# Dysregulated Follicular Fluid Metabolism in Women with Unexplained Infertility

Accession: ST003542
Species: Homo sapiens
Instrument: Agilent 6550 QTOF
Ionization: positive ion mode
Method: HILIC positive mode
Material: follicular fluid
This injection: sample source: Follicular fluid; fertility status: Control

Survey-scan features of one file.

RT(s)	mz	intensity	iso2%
15	387.3075	1.9e3	-
24	506.2651	1.8e3	-
28	311.2122	2.9e3	-
28	547.2858	2.0e3	-
28	440.2185	1.9e3	-
28	836.7596	1.8e3	-
32	241.2009	2.0e3	-
32	139.0487	1.9e3	-
32	327.2048	1.8e3	-
32	539.2813	1.7e3	-
36	132.1016	1.9e3	-
36	266.1947	1.9e3	-
48	295.1646	2.6e3	-
48	455.3308	2.0e3	-
48	115.1220	1.8e3	-
59	840.6309	1.2e4	-
59	860.7617	1.0e4	-
59	383.3263	1.0e4	-
59	893.6916	9.8e3	-
59	862.7759	7.8e3	-
59	573.4820	7.5e3	-
59	853.7173	7.3e3	-
59	903.7326	7.3e3	-
59	905.7473	6.7e3	-
59	888.7875	6.5e3	-
59	776.5643	4.8e3	-
62	397.3065	1.0e4	-
62	549.4825	1.0e4	-
62	854.5740	1.0e4	-
62	644.4874	9.5e3	-
62	424.3602	9.0e3	-
62	855.7338	8.5e3	-
62	523.4663	4.1e3	-
64	571.4226	1.1e4	-
64	468.3854	9.8e3	-
64	527.3932	6.7e3	-
67	121.0999	1.2e4	-
67	402.2668	1.0e4	-
67	133.0842	1.0e4	-
67	504.3337	9.7e3	-
67	314.2160	8.9e3	-
67	123.0790	8.5e3	-
67	133.0991	7.9e3	-
67	328.1947	7.3e3	-
67	413.3017	6.2e3	-
67	417.3323	4.4e3	-
70	243.1808	9.0e3	-
77	754.5317	5.4e3	-
81	798.5329	1.2e4	-
81	824.5483	1.1e4	-
81	362.2380	1.1e4	-
81	828.5424	1.0e4	-
81	185.1283	8.0e3	-
81	820.5179	7.9e3	-
81	822.5320	6.8e3	-
81	852.6726	5.7e3	-
81	826.6567	3.6e3	-
81	844.6419	3.6e3	-
81	854.6891	3.1e3	-
83	475.3211	8.3e3	-
83	322.2458	7.1e3	-
83	125.1059	4.9e3	-
83	239.1472	3.9e3	-
83	219.1721	3.5e3	-
83	435.3279	3.3e3	-
83	195.1213	3.3e3	-
86	805.6114	8.2e3	-
86	897.7203	4.5e3	-
86	248.2193	4.4e3	-
86	540.4924	3.9e3	-
86	283.1729	3.7e3	-
86	890.8067	3.6e3	-
86	512.4619	3.6e3	-
86	864.7910	3.2e3	-
86	538.4784	3.1e3	-
86	825.7637	2.4e3	-
86	929.8263	2.1e3	-
86	856.7244	2.1e3	-
89	748.5212	1.1e4	-
89	153.0644	8.3e3	-
89	755.5951	8.1e3	-
89	428.3688	8.1e3	-
89	827.6885	7.3e3	-
89	412.2796	6.6e3	-
89	208.1522	5.7e3	-
89	779.5928	5.1e3	-
89	778.5660	4.7e3	-
89	242.1266	4.4e3	-
89	930.8372	3.1e3	-
89	839.6887	2.9e3	-
89	831.6246	2.9e3	-
89	685.5576	2.7e3	-
89	391.2798	2.5e3	-
89	383.3197	2.3e3	-
89	883.7591	2.1e3	-
89	430.2407	1.9e3	-
92	723.5333	1.1e4	-
92	160.1314	1.1e4	-
92	751.5524	8.6e3	-
92	201.1002	5.7e3	-
92	851.6367	5.3e3	-
92	764.5196	4.6e3	-
92	849.6217	4.3e3	-
92	715.5675	3.9e3	-
92	332.3277	3.0e3	-
92	716.5558	2.5e3	-
96	431.3113	8.5e3	-
96	650.3905	4.6e3	-
96	672.4034	4.1e3	-
96	485.2855	3.8e3	-
96	240.2297	3.4e3	-
96	739.5079	3.2e3	-
96	711.5337	2.6e3	-
96	351.1737	2.2e3	-
96	718.8084	2.0e3	-
99	441.3280	1.1e4	-
99	398.3221	1.1e4	-
99	666.6114	7.4e3	-
99	671.5667	7.3e3	-
99	593.5918	6.0e3	-
99	628.3771	4.6e3	-
99	606.3642	4.6e3	-
99	355.2806	4.3e3	-
99	694.4161	4.3e3	-
99	584.3519	3.9e3	-
99	679.5044	3.8e3	-
99	562.3366	3.7e3	-
99	446.2372	3.6e3	-
99	687.5403	3.6e3	-
99	897.6267	3.5e3	-
99	716.4289	2.8e3	-
99	829.6846	2.6e3	-
99	746.5060	2.5e3	-
99	123.1156	2.4e3	-
99	330.3334	2.3e3	-
99	540.3294	2.2e3	-
99	158.0949	1.8e3	-
102	673.5215	8.2e3	-
102	740.5153	5.8e3	-
102	699.3998	5.7e3	-
102	443.2752	5.1e3	-
102	697.5182	3.5e3	-
102	343.2915	3.2e3	-
102	157.1431	2.5e3	-
102	243.2853	2.4e3	-
102	407.1933	2.1e3	-
102	155.0806	2.0e3	-
102	346.1392	1.9e3	-
102	284.2921	1.7e3	-
105	396.3069	5.6e3	-
105	204.0668	5.1e3	-
105	283.1300	3.4e3	-
105	172.1680	3.2e3	-
105	118.1213	3.1e3	-
105	647.5051	2.8e3	-
105	540.5303	2.5e3	-
105	134.0697	2.1e3	-
105	341.2227	2.1e3	-
108	372.3070	8.5e3	-
108	213.1323	6.5e3	-
108	532.3972	6.1e3	-
108	358.2916	5.0e3	-
108	185.1374	4.0e3	-
108	515.4076	4.0e3	-
108	667.6149	3.8e3	-
108	700.5245	3.4e3	-
108	516.4169	2.6e3	-
108	327.2494	2.4e3	-
108	160.1066	2.3e3	-
108	444.3277	2.1e3	-
108	140.0801	2.0e3	-
108	225.1319	1.8e3	-
113	171.1112	6.8e3	-
113	142.0955	6.7e3	-
113	356.2771	5.2e3	-
113	118.0850	4.2e3	-
113	159.0453	3.9e3	-
113	868.5437	3.7e3	-
113	716.5200	3.2e3	-
113	152.1162	3.1e3	-
113	212.0938	2.9e3	-
113	419.3114	2.4e3	-
113	681.4824	2.3e3	-
113	289.1187	1.9e3	-
113	666.4604	1.9e3	-
113	826.5597	1.7e3	-
115	279.1347	9.1e3	-
115	154.0957	7.2e3	-
115	290.2666	6.1e3	-
115	230.2454	5.3e3	-
115	721.4992	4.6e3	-
115	334.1764	4.2e3	-
115	330.2607	3.9e3	-
115	124.0854	3.6e3	-
115	263.1034	3.5e3	-
115	249.0741	3.4e3	-
115	133.0755	3.0e3	-
115	150.1107	2.8e3	-
115	512.4981	2.6e3	-
115	302.1940	2.4e3	-
